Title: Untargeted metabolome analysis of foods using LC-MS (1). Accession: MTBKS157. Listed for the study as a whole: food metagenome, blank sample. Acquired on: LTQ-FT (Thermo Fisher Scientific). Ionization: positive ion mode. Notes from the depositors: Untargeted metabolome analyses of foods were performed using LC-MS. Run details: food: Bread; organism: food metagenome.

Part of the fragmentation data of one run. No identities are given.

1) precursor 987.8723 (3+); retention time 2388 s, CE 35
<pre>
456.318: 109;
551.457: 66;
900.211: 86;
939.327: 101;
963.305: 58;
973.095: 104;
1017.563: 165;
1018.708: 59;
1037.586: 52;
1132.930: 39;
1205.918: 43;
1206.723: 61;
1253.934: 999;
1254.837: 64;
1359.045: 163;
1408.670: 577;
1489.751: 64;
1881.180: 71;
1929.908: 63;
1963.062: 129;
1976.015: 130;
1998.766: 51
</pre>

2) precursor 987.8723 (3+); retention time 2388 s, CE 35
<pre>
917.031: 231;
936.169: 301;
951.788: 266;
969.375: 275;
972.231: 479;
973.804: 344;
1001.884: 245;
1062.831: 279;
1066.624: 297;
1152.079: 228;
1154.742: 320;
1253.714: 457;
1408.238: 287;
1843.173: 332;
1943.700: 230;
1967.430: 999;
1975.086: 337;
1981.161: 390;
1989.388: 237;
1990.423: 452;
1992.501: 300;
1996.935: 866
</pre>

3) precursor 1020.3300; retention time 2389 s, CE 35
<pre>
949.842: 461;
996.287: 486;
1000.163: 636;
1001.922: 377;
1003.018: 445;
1003.781: 364;
1004.659: 999;
1006.028: 705;
1008.732: 439
</pre>

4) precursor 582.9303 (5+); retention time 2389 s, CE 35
<pre>
431.731: 67;
469.429: 77;
520.627: 69;
526.351: 133;
549.992: 60;
550.802: 77;
554.370: 46;
555.065: 178;
565.483: 43;
600.463: 47;
611.518: 74;
620.554: 117;
646.245: 123;
650.621: 999;
658.751: 57;
687.428: 277;
701.708: 65;
734.052: 70;
739.644: 276;
777.424: 89;
867.035: 61;
1050.698: 50
</pre>

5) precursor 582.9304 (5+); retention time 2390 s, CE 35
<pre>
313.152: 51;
431.756: 55;
469.407: 65;
519.462: 43;
520.682: 57;
526.590: 148;
549.897: 122;
551.084: 55;
555.115: 64;
572.377: 58;
620.663: 153;
646.718: 113;
650.703: 999;
658.553: 74;
680.445: 51;
687.498: 288;
701.709: 67;
739.817: 281;
777.432: 97;
867.339: 74;
1968.068: 60;
1968.986: 108
</pre>

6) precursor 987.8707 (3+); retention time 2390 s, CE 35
<pre>
456.275: 161;
859.424: 118;
914.337: 113;
915.786: 126;
939.414: 127;
962.083: 151;
963.079: 165;
969.453: 145;
970.268: 155;
974.192: 121;
1017.730: 228;
1037.727: 183;
1133.093: 118;
1206.016: 216;
1253.798: 999;
1358.893: 258;
1408.381: 796;
1489.659: 131;
1969.393: 143;
1975.114: 142;
1982.738: 503;
1994.749: 113
</pre>

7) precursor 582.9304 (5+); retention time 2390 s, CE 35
<pre>
469.494: 56;
520.471: 71;
526.243: 92;
549.753: 95;
550.655: 77;
554.810: 94;
600.492: 58;
620.559: 72;
646.307: 131;
647.252: 88;
650.637: 999;
683.031: 52;
687.374: 275;
701.766: 89;
739.765: 274;
777.521: 76;
809.491: 44;
866.972: 44;
1891.448: 46;
1909.270: 56;
1941.704: 65;
1997.324: 310
</pre>

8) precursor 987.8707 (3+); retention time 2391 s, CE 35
<pre>
456.296: 178;
551.543: 123;
888.983: 120;
899.820: 175;
906.439: 175;
932.701: 156;
939.172: 328;
1017.593: 124;
1206.859: 169;
1253.880: 999;
1254.674: 154;
1359.235: 215;
1408.522: 817;
1894.979: 135;
1905.212: 519;
1927.454: 208;
1943.902: 349;
1960.389: 322;
1975.094: 278;
1985.733: 158;
1989.183: 824;
1996.938: 971
</pre>

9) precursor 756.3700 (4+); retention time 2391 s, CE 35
<pre>
691.165: 134;
921.208: 999;
1998.887: 69
</pre>

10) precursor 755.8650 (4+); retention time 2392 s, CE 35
<pre>
691.177: 122;
743.294: 21;
921.102: 999;
970.186: 20;
1926.158: 21;
1976.482: 130
</pre>

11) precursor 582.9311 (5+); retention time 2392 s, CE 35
<pre>
431.866: 53;
469.391: 61;
520.591: 65;
526.463: 166;
549.994: 111;
554.858: 66;
555.490: 70;
600.271: 48;
611.545: 54;
620.679: 123;
646.466: 96;
647.210: 58;
650.730: 999;
687.460: 179;
701.931: 96;
734.037: 53;
739.803: 281;
777.479: 111;
867.190: 71;
1959.829: 68;
1994.842: 47;
1998.802: 63
</pre>

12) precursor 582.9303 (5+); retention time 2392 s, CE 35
<pre>
313.110: 73;
431.825: 57;
520.523: 85;
526.387: 88;
549.935: 60;
554.845: 141;
571.601: 75;
573.765: 53;
620.646: 175;
646.359: 131;
647.309: 82;
650.668: 999;
658.625: 53;
680.369: 46;
687.402: 244;
695.494: 48;
701.686: 61;
733.820: 49;
739.629: 198;
777.388: 61;
867.197: 73;
1985.235: 50
</pre>
